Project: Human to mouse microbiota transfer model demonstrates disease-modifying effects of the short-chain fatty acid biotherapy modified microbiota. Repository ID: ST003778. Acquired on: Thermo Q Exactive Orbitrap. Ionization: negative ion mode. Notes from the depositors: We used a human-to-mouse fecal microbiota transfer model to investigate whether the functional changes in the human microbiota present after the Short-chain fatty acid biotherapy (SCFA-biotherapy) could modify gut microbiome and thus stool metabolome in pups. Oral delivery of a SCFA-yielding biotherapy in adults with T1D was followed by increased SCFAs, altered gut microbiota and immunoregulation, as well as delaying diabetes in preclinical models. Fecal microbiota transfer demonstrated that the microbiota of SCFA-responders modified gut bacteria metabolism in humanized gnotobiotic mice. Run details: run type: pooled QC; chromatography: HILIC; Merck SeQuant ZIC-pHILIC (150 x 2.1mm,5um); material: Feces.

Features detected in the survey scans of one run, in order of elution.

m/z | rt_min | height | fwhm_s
126.905 | 17.95 | 5.1e4 | 190
264.884 | 17.95 | 4.9e4 | 57
291.895 | 17.95 | 4.5e4 | 39
247.912 | 17.96 | 1.1e5 | 51
308.882 | 17.96 | 6.5e4 | 40
252.892 | 17.96 | 5.1e4 | 33
196.936 | 17.96 | 5.0e4 | 61
436.836 | 17.96 | 4.4e4 | 52
235.905 | 17.98 | 9.5e4 | 53
223.909 | 17.98 | 4.7e4 | 30
394.850 | 17.99 | 1.1e5 | 55
446.792 | 17.99 | 5.4e4 | 63
206.950 | 18.01 | 1.7e5 | 92
96.977 | 18.01 | 1.5e5 | 12
256.890 | 18.01 | 1.1e5 | 77
305.873 | 18.01 | 5.2e4 | 49
98.967 | 18.03 | 2.7e5 | 18
162.960 | 18.03 | 2.3e5 | 92
140.978 | 18.03 | 2.0e5 | 274
344.852 | 18.03 | 8.0e4 | 63
334.896 | 18.03 | 7.2e4 | 60
333.880 | 18.03 | 5.0e4 | 26
329.874 | 18.03 | 4.7e4 | 35
94.991 | 18.03 | 4.3e4 | 17
346.844 | 18.04 | 1.0e5 | 68
297.885 | 18.04 | 7.1e4 | 48
310.877 | 18.04 | 6.2e4 | 59
341.868 | 18.04 | 4.9e4 | 44
352.894 | 18.06 | 5.6e4 | 56
494.796 | 18.06 | 4.8e4 | 47
254.926 | 18.06 | 4.4e4 | 61
328.879 | 18.08 | 1.9e5 | 64
388.832 | 18.08 | 6.2e4 | 59
434.843 | 18.08 | 6.0e4 | 47
428.825 | 18.08 | 5.2e4 | 41
272.922 | 18.08 | 4.7e4 | 66
228.932 | 18.09 | 2.5e5 | 70
244.905 | 18.09 | 1.1e5 | 65
202.919 | 18.09 | 4.4e4 | 37
286.891 | 18.11 | 4.4e4 | 38
288.885 | 18.12 | 1.2e5 | 53
211.918 | 18.12 | 4.8e4 | 52
255.900 | 18.14 | 9.1e4 | 47
294.904 | 18.14 | 8.6e4 | 62
346.876 | 18.14 | 6.4e4 | 53
256.911 | 18.14 | 4.4e4 | 43
166.975 | 18.16 | 8.8e4 | 13
275.017 | 18.16 | 6.5e4 | 26
312.900 | 18.16 | 6.3e4 | 55
300.894 | 18.16 | 5.4e4 | 40
285.877 | 18.16 | 4.5e4 | 59
350.869 | 18.17 | 7.1e4 | 52
410.824 | 18.17 | 5.2e4 | 47
361.864 | 18.19 | 4.9e4 | 40
227.916 | 18.20 | 1.0e5 | 51
246.930 | 18.22 | 1.7e5 | 71
262.907 | 18.24 | 2.1e5 | 72
206.937 | 18.24 | 6.2e4 | 51
306.898 | 18.24 | 6.2e4 | 53
280.906 | 18.25 | 8.9e4 | 68
296.883 | 18.25 | 4.7e4 | 69
362.855 | 18.27 | 6.0e4 | 62
232.897 | 18.27 | 4.3e4 | 62
98.967 | 18.33 | 2.5e5 | 12
290.968 | 18.43 | 8.2e4 | 14
238.901 | 18.48 | 4.5e4 | 41
191.020 | 18.53 | 8.7e4 | 23
96.977 | 18.56 | 1.4e5 | 15
376.044 | 18.57 | 9.8e4 | 14
176.527 | 18.59 | 1.6e5 | 15
604.070 | 18.62 | 1.0e5 | 14
96.953 | 18.69 | 5.3e4 | 16
240.879 | 18.69 | 4.7e4 | 66
98.967 | 18.70 | 2.4e5 | 48
173.009 | 18.72 | 1.8e5 | 14
129.019 | 18.72 | 8.5e4 | 18
216.919 | 18.72 | 5.8e4 | 45
402.806 | 18.72 | 5.7e4 | 35
137.941 | 18.72 | 5.4e4 | 36
358.842 | 18.72 | 4.6e4 | 18
276.847 | 18.73 | 4.5e4 | 27
174.908 | 18.75 | 7.4e4 | 57
360.819 | 18.77 | 6.6e4 | 28
136.953 | 18.78 | 1.0e5 | 29
336.860 | 18.78 | 9.1e4 | 30
278.870 | 18.78 | 7.0e4 | 26
400.813 | 18.78 | 6.2e4 | 30
382.812 | 18.78 | 5.0e4 | 37
494.763 | 18.78 | 5.0e4 | 18
318.862 | 18.78 | 4.6e4 | 30
176.932 | 18.80 | 1.8e5 | 56
180.942 | 18.80 | 1.5e5 | 37
516.742 | 18.80 | 5.4e4 | 9
254.855 | 18.81 | 1.4e5 | 24
294.847 | 18.81 | 1.1e5 | 24
120.938 | 18.81 | 8.4e4 | 35
210.908 | 18.81 | 6.5e4 | 40
174.937 | 18.81 | 5.0e4 | 13
194.927 | 18.83 | 3.9e5 | 20
136.940 | 18.83 | 3.6e5 | 41
98.956 | 18.83 | 3.5e5 | 31
260.872 | 18.83 | 2.3e5 | 27
258.881 | 18.83 | 1.7e5 | 90
134.916 | 18.83 | 1.2e5 | 37
300.864 | 18.83 | 7.9e4 | 33
396.788 | 18.83 | 7.2e4 | 19
97.959 | 18.83 | 5.8e4 | 30
218.905 | 18.83 | 4.4e4 | 15
192.910 | 18.85 | 2.7e5 | 56
238.879 | 18.85 | 7.6e4 | 21
374.805 | 18.85 | 6.8e4 | 18
232.873 | 18.85 | 6.8e4 | 25
330.842 | 18.85 | 4.6e4 | 17
88.988 | 18.85 | 4.4e4 | 34
238.890 | 18.86 | 1.8e5 | 46
96.949 | 18.86 | 5.6e4 | 28
478.792 | 18.86 | 5.1e4 | 22
380.821 | 18.88 | 7.8e4 | 32
138.937 | 18.88 | 4.7e4 | 29
224.906 | 18.89 | 2.5e5 | 99
242.904 | 18.89 | 1.1e5 | 75
422.087 | 18.89 | 6.2e4 | 15
304.079 | 18.89 | 5.3e4 | 14
292.857 | 18.91 | 5.5e4 | 48
96.953 | 18.91 | 5.2e4 | 8
352.838 | 18.91 | 4.5e4 | 45
324.852 | 18.96 | 1.0e5 | 100
466.786 | 18.96 | 5.0e4 | 48
298.873 | 18.99 | 5.3e4 | 59
366.838 | 18.99 | 5.3e4 | 48
282.896 | 19.02 | 7.1e4 | 66
486.781 | 19.05 | 4.5e4 | 7
364.846 | 19.13 | 9.4e4 | 150
430.817 | 19.13 | 7.4e4 | 122
368.850 | 19.16 | 4.4e4 | 36
94.991 | 19.20 | 4.8e4 | 31
309.878 | 19.26 | 4.7e4 | 51
146.966 | 19.31 | 8.6e4 | 83
488.309 | 19.34 | 5.9e4 | 66
98.967 | 19.37 | 2.3e5 | 11
359.851 | 19.42 | 5.7e4 | 79
377.835 | 19.42 | 4.4e4 | 31
356.842 | 19.44 | 5.4e4 | 57
370.864 | 19.44 | 5.3e4 | 97
303.861 | 19.45 | 4.4e4 | 138
328.879 | 19.47 | 2.0e5 | 183
96.977 | 19.52 | 1.4e5 | 21
334.896 | 19.53 | 6.5e4 | 83
436.835 | 19.53 | 4.8e4 | 83
273.883 | 19.55 | 6.1e4 | 98
286.922 | 19.55 | 4.7e4 | 116
228.932 | 19.58 | 2.1e5 | 119
352.894 | 19.58 | 5.0e4 | 94
294.904 | 19.60 | 7.5e4 | 74
276.892 | 19.60 | 5.1e4 | 37
487.305 | 19.61 | 1.8e5 | 78
318.878 | 19.61 | 4.8e4 | 97
429.821 | 19.66 | 4.9e4 | 38
310.877 | 19.66 | 4.7e4 | 84
264.898 | 19.69 | 1.2e5 | 229
265.896 | 19.73 | 7.2e4 | 158
489.303 | 19.73 | 6.8e4 | 83
386.836 | 19.73 | 4.8e4 | 58
96.977 | 19.76 | 1.3e5 | 32
136.949 | 19.77 | 4.6e4 | 17
98.967 | 19.84 | 2.3e5 | 22
330.870 | 19.84 | 9.4e4 | 112
306.870 | 19.90 | 6.2e4 | 117
323.857 | 19.90 | 4.5e4 | 142
248.927 | 19.92 | 4.8e4 | 132
98.967 | 20.01 | 2.3e5 | 10
410.824 | 20.03 | 5.4e4 | 47
450.814 | 20.08 | 5.6e4 | 148
206.938 | 20.08 | 5.5e4 | 168
96.977 | 20.13 | 1.3e5 | 133
180.958 | 20.16 | 3.0e5 | 489
338.859 | 20.17 | 7.5e4 | 121
308.882 | 20.19 | 7.3e4 | 95
98.967 | 20.21 | 2.0e5 | 8
394.850 | 20.21 | 1.1e5 | 122
326.866 | 20.21 | 6.1e4 | 105
341.868 | 20.21 | 5.5e4 | 81
350.868 | 20.22 | 8.4e4 | 137
262.907 | 20.24 | 2.2e5 | 186
494.797 | 20.24 | 5.2e4 | 73
98.967 | 20.25 | 2.2e5 | 9
246.930 | 20.25 | 1.8e5 | 188
306.898 | 20.27 | 6.1e4 | 128
312.900 | 20.32 | 6.8e4 | 134
253.888 | 20.32 | 5.0e4 | 180
247.912 | 20.33 | 1.3e5 | 169
288.886 | 20.33 | 1.2e5 | 171
320.062 | 20.33 | 4.7e4 | 11
300.894 | 20.35 | 6.7e4 | 102
245.900 | 20.35 | 5.0e4 | 183
358.855 | 20.41 | 6.2e4 | 101
307.151 | 20.46 | 2.2e5 | 32
255.900 | 20.51 | 1.1e5 | 169
141.966 | 20.53 | 6.8e4 | 478
182.955 | 20.53 | 5.1e4 | 179
434.842 | 20.54 | 5.5e4 | 117
376.838 | 20.54 | 4.8e4 | 91
262.887 | 20.56 | 5.0e4 | 42
181.959 | 20.61 | 4.8e4 | 187
345.846 | 20.62 | 4.5e4 | 54
377.835 | 20.65 | 4.6e4 | 44
98.967 | 20.67 | 2.2e5 | 19
286.894 | 20.67 | 5.5e4 | 9
235.904 | 20.69 | 1.3e5 | 177
422.832 | 20.83 | 4.4e4 | 71
227.916 | 20.88 | 1.2e5 | 171
98.967 | 20.91 | 1.9e5 | 7
285.878 | 20.93 | 9.4e4 | 114
256.910 | 20.96 | 9.5e4 | 100
202.918 | 20.97 | 7.7e4 | 123
380.847 | 20.97 | 4.3e4 | 106
281.107 | 21.02 | 5.3e4 | 35
249.145 | 21.09 | 1.2e5 | 13
128.072 | 21.09 | 7.6e4 | 15
263.097 | 21.10 | 2.4e5 | 42
292.857 | 21.12 | 4.7e4 | 85
412.849 | 21.13 | 5.3e4 | 143
223.925 | 21.15 | 5.7e4 | 30
90.981 | 21.18 | 4.8e4 | 9
295.874 | 21.25 | 5.1e4 | 15
98.967 | 21.26 | 1.8e5 | 11
336.862 | 21.28 | 5.2e4 | 63
143.915 | 21.44 | 6.1e4 | 38
98.967 | 21.49 | 1.8e5 | 13
114.934 | 21.50 | 9.1e4 | 39
290.894 | 21.50 | 5.3e4 | 74
317.881 | 21.52 | 4.5e4 | 13
136.892 | 21.53 | 1.1e5 | 42
362.854 | 21.53 | 8.6e4 | 146
118.927 | 21.53 | 6.6e4 | 35
346.877 | 21.57 | 1.1e5 | 147
172.977 | 21.57 | 8.6e4 | 132
142.963 | 21.57 | 7.9e4 | 490
204.429 | 21.57 | 4.6e4 | 39
286.889 | 21.58 | 8.6e4 | 75
134.895 | 21.60 | 2.9e5 | 43
117.929 | 21.60 | 2.4e5 | 39
132.984 | 21.60 | 1.7e5 | 413
158.976 | 21.60 | 1.4e5 | 487
195.906 | 21.61 | 1.4e5 | 40
236.915 | 21.63 | 5.0e4 | 55
252.892 | 21.65 | 1.1e5 | 101
335.850 | 21.65 | 7.4e4 | 43
272.884 | 21.65 | 5.8e4 | 48
282.869 | 21.65 | 4.6e4 | 39
98.967 | 21.66 | 1.7e5 | 14
388.832 | 21.66 | 9.0e4 | 151
241.895 | 21.66 | 7.2e4 | 65
100.973 | 21.66 | 5.1e4 | 86
327.862 | 21.68 | 1.0e5 | 115
261.891 | 21.68 | 6.9e4 | 41
253.902 | 21.69 | 9.3e4 | 62
254.926 | 21.69 | 7.5e4 | 153
283.881 | 21.69 | 4.4e4 | 85
232.896 | 21.71 | 1.2e5 | 94
203.929 | 21.71 | 1.1e5 | 97
305.873 | 21.71 | 9.0e4 | 80
347.858 | 21.71 | 8.7e4 | 113
238.948 | 21.71 | 7.9e4 | 141
196.903 | 21.71 | 5.5e4 | 41
400.840 | 21.71 | 4.8e4 | 33
389.844 | 21.71 | 4.4e4 | 77
211.917 | 21.73 | 1.1e5 | 102
302.865 | 21.73 | 6.5e4 | 37
188.954 | 21.74 | 2.3e5 | 437
244.904 | 21.74 | 1.8e5 | 164
355.846 | 21.74 | 5.3e4 | 54
214.934 | 21.76 | 9.7e4 | 106
344.851 | 21.77 | 8.8e4 | 194
439.816 | 21.79 | 5.3e4 | 25
309.893 | 21.79 | 4.5e4 | 46
297.885 | 21.81 | 1.0e5 | 143
339.871 | 21.81 | 6.6e4 | 48
280.906 | 21.82 | 1.8e5 | 145
289.898 | 21.84 | 5.1e4 | 139
133.985 | 21.86 | 5.5e4 | 146
397.831 | 21.86 | 5.0e4 | 32
272.923 | 21.87 | 6.5e4 | 146
319.875 | 21.87 | 6.2e4 | 52
294.877 | 21.89 | 1.2e5 | 64
172.917 | 21.90 | 9.5e4 | 488
428.825 | 21.92 | 7.1e4 | 147
356.860 | 21.97 | 5.3e4 | 40
154.947 | 22.15 | 1.0e5 | 30
98.967 | 22.16 | 2.1e5 | 10
277.057 | 22.16 | 5.8e4 | 16
208.935 | 22.18 | 7.5e4 | 34
351.008 | 22.18 | 7.2e4 | 16
232.924 | 22.18 | 5.5e4 | 56
146.966 | 22.18 | 4.4e4 | 20
185.090 | 22.19 | 1.8e5 | 14
740.494 | 22.19 | 1.3e5 | 14
713.473 | 22.19 | 1.3e5 | 11
243.081 | 22.19 | 7.4e4 | 16
313.185 | 22.19 | 6.3e4 | 12
715.471 | 22.19 | 4.9e4 | 11
219.066 | 22.21 | 2.9e5 | 14
203.089 | 22.21 | 2.6e5 | 14
173.957 | 22.21 | 5.5e4 | 22
384.985 | 22.21 | 4.8e4 | 18
515.327 | 22.22 | 1.5e5 | 16
285.038 | 22.22 | 1.2e5 | 16
317.049 | 22.22 | 6.9e4 | 14
229.080 | 22.24 | 9.4e4 | 15
409.000 | 22.24 | 5.4e4 | 19
145.093 | 22.24 | 5.3e4 | 17
456.974 | 22.24 | 5.3e4 | 14
309.053 | 22.24 | 5.2e4 | 15
714.475 | 22.26 | 6.1e4 | 12
391.001 | 22.27 | 6.2e4 | 19
98.967 | 22.53 | 1.9e5 | 12
203.929 | 22.55 | 8.9e4 | 284
356.860 | 22.58 | 4.5e4 | 16
450.814 | 22.69 | 4.9e4 | 55
430.818 | 22.71 | 4.5e4 | 60
236.914 | 22.79 | 4.9e4 | 66
358.855 | 22.81 | 4.7e4 | 34
264.952 | 22.82 | 4.6e4 | 74
330.872 | 22.89 | 5.6e4 | 59
335.850 | 22.91 | 7.8e4 | 30
317.882 | 22.91 | 4.8e4 | 35
94.993 | 22.92 | 4.5e4 | 19
227.916 | 23.02 | 1.0e5 | 187
94.993 | 23.10 | 4.6e4 | 16
286.890 | 23.12 | 7.7e4 | 125
319.874 | 23.15 | 5.0e4 | 59
134.982 | 23.30 | 5.6e4 | 374
94.992 | 23.38 | 5.7e4 | 14
131.082 | 23.46 | 3.2e5 | 21
229.062 | 23.47 | 1.2e5 | 21
213.084 | 23.47 | 9.0e4 | 17
514.325 | 23.47 | 7.7e4 | 15
156.908 | 23.47 | 5.9e4 | 27
174.101 | 23.47 | 4.5e4 | 19
94.993 | 23.51 | 5.2e4 | 14
295.033 | 23.52 | 5.0e4 | 18
195.086 | 23.55 | 1.7e5 | 22
94.993 | 23.65 | 4.7e4 | 13
94.992 | 23.84 | 4.6e4 | 6
94.993 | 23.93 | 5.3e4 | 7
94.993 | 24.32 | 6.3e4 | 30
223.925 | 24.33 | 4.6e4 | 88
94.993 | 24.72 | 7.3e4 | 25
106.041 | 24.91 | 2.3e5 | 103
306.883 | 25.00 | 5.5e4 | 6
94.993 | 25.17 | 8.0e4 | 38
419.821 | 25.48 | 5.0e4 | 79
94.992 | 25.56 | 6.9e4 | 5
238.907 | 25.56 | 6.0e4 | 123
274.881 | 25.58 | 5.3e4 | 67
94.993 | 25.64 | 7.2e4 | 6
364.846 | 25.88 | 5.1e4 | 135
288.901 | 25.88 | 4.9e4 | 137
118.966 | 25.95 | 9.0e4 | 277
150.959 | 25.96 | 9.6e4 | 367
149.962 | 25.96 | 8.6e4 | 290
303.876 | 25.96 | 4.9e4 | 39
164.939 | 25.98 | 3.1e5 | 288
322.861 | 26.04 | 1.2e5 | 285
94.993 | 26.06 | 8.1e4 | 10
174.941 | 26.06 | 6.6e4 | 387
178.951 | 26.16 | 8.4e4 | 89
102.989 | 26.16 | 5.0e4 | 356
314.881 | 26.22 | 9.3e4 | 280
253.902 | 26.22 | 7.8e4 | 279
286.889 | 26.22 | 6.9e4 | 132
241.895 | 26.24 | 8.8e4 | 117
190.918 | 26.25 | 3.0e5 | 365
222.930 | 26.27 | 1.4e5 | 277
291.868 | 26.27 | 4.8e4 | 63
380.849 | 26.29 | 5.3e4 | 55
294.877 | 26.30 | 1.3e5 | 212
261.890 | 26.32 | 8.3e4 | 94
94.993 | 26.32 | 6.8e4 | 16
324.853 | 26.34 | 7.3e4 | 122
397.832 | 26.42 | 5.9e4 | 63
249.883 | 26.42 | 5.1e4 | 45
232.896 | 26.48 | 1.5e5 | 275
90.962 | 26.51 | 4.4e4 | 19
296.883 | 26.53 | 1.3e5 | 285
252.892 | 26.58 | 1.3e5 | 202
344.850 | 26.58 | 8.6e4 | 186
256.890 | 26.61 | 3.0e5 | 290
335.850 | 26.64 | 8.3e4 | 96
302.865 | 26.64 | 8.0e4 | 104
254.926 | 26.66 | 8.4e4 | 286
202.918 | 26.69 | 7.1e4 | 82
200.933 | 26.71 | 5.3e4 | 132
204.932 | 26.71 | 4.6e4 | 111
388.832 | 26.72 | 8.7e4 | 206
256.910 | 26.75 | 8.2e4 | 46
358.855 | 26.75 | 5.9e4 | 32
282.869 | 26.75 | 5.8e4 | 105
355.847 | 26.77 | 6.9e4 | 84
430.818 | 26.79 | 4.9e4 | 66
